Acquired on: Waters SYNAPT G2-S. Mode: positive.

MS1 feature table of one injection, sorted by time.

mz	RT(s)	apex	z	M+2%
801.619	1411	9.6e2	-	-
829.678	1411	9.0e2	-	-
787.626	1411	6.7e2	-	-
705.495	1411	6.5e2	-	-
410.288	1411	5.9e2	-	-
277.191	1411	5.7e2	-	-
732.531	1411	5.4e2	-	-
837.615	1411	5.1e2	-	-
782.147	1416	1.4e3	-	-
608.385	1416	6.5e2	-	-
178.123	1416	5.4e2	-	-
211.182	1416	4.3e2	-	-
666.601	1416	4.1e2	-	-
389.396	1416	3.9e2	-	-
785.601	1416	3.8e2	-	-
818.664	1420	1.1e3	-	-
814.629	1420	7.9e2	-	-
665.457	1420	7.4e2	-	-
266.196	1420	6.9e2	-	-
774.588	1420	5.8e2	-	-
252.170	1420	5.7e2	-	-
733.531	1420	5.4e2	-	-
461.193	1420	4.7e2	-	-
342.016	1420	3.7e2	-	-
829.662	1425	1.6e3	1	-
489.321	1425	1.1e3	-	-
811.584	1425	8.8e2	-	-
804.640	1425	6.4e2	-	-
706.503	1425	5.9e2	-	-
431.085	1425	4.7e2	-	-
331.151	1428	6.2e2	-	-
262.177	1428	5.8e2	-	-
629.321	1428	5.5e2	-	-
799.613	1428	5.3e2	-	-
733.546	1428	5.2e2	-	-
831.640	1428	4.8e2	-	-
761.385	1428	4.7e2	-	-
120.102	1428	4.5e2	-	-
538.158	1433	1.1e3	1	-
846.683	1433	9.3e2	-	-
815.626	1433	8.2e2	-	-
126.022	1433	4.4e2	-	-
577.516	1433	4.3e2	-	-
630.320	1433	4.0e2	-	-
785.579	1433	3.9e2	-	-
664.460	1437	1.4e3	-	-
843.666	1437	1.4e3	-	-
717.368	1437	8.3e2	-	-
788.595	1437	8.3e2	1	73
845.671	1437	7.6e2	-	-
476.306	1437	7.1e2	-	-
367.155	1437	6.6e2	-	-
142.036	1437	6.6e2	-	-
782.157	1437	5.6e2	-	-
706.494	1437	5.3e2	-	-
336.691	1437	5.0e2	-	-
693.182	1437	3.5e2	-	-
827.648	1440	1.1e3	-	-
836.249	1440	9.0e2	-	-
760.562	1440	7.4e2	-	-
761.602	1440	7.3e2	-	-
703.497	1440	5.3e2	-	-
732.542	1440	4.9e2	-	-
804.606	1440	4.7e2	-	-
402.410	1440	4.6e2	-	-
283.047	1440	4.5e2	-	-
363.310	1440	4.5e2	-	-
213.239	1440	4.3e2	-	-
849.438	1440	3.8e2	-	-
509.361	1445	8.2e2	-	-
457.271	1445	7.1e2	-	-
240.987	1445	5.1e2	-	-
439.172	1445	4.9e2	-	-
468.582	1445	4.7e2	-	-
278.107	1445	4.0e2	-	-
818.674	1449	1.2e3	-	-
801.641	1449	1.2e3	1	-
283.261	1449	6.0e2	-	-
278.954	1449	5.3e2	-	-
840.629	1449	4.9e2	-	-
345.142	1449	4.8e2	-	-
218.109	1449	4.7e2	-	-
832.641	1449	4.2e2	-	-
829.614	1449	4.1e2	-	-
817.650	1453	1.2e3	-	-
788.606	1453	7.7e2	-	-
677.469	1453	7.0e2	-	-
746.565	1453	5.1e2	-	-
549.489	1453	4.7e2	-	-
470.578	1453	4.4e2	-	-
190.144	1453	3.9e2	-	-
379.135	1453	3.8e2	-	-
763.220	1457	1.0e3	-	-
665.427	1457	7.3e2	-	-
717.522	1457	6.6e2	-	-
773.572	1457	5.8e2	-	-
830.639	1457	5.4e2	-	-
213.848	1457	5.1e2	-	-
801.606	1457	5.0e2	-	-
776.587	1457	4.8e2	-	-
146.165	1457	3.1e2	-	-
827.656	1462	1.2e3	-	-
614.181	1462	9.0e2	-	-
837.592	1462	7.1e2	-	-
753.472	1462	6.3e2	-	-
459.280	1462	6.1e2	-	-
719.533	1462	5.7e2	-	-
661.459	1462	4.4e2	-	-
247.094	1462	3.2e2	-	-
431.392	1465	5.5e2	-	-
737.486	1465	4.7e2	-	-
415.281	1465	3.4e2	-	-
751.219	1469	1.7e3	-	-
720.530	1469	5.6e2	-	-
260.762	1469	4.8e2	-	-
504.103	1469	3.9e2	-	-
705.488	1474	6.8e2	-	-
415.249	1474	5.8e2	-	-
193.145	1477	5.3e2	-	-
689.197	1477	5.0e2	-	-
790.614	1477	4.8e2	-	-
763.546	1477	4.5e2	-	-
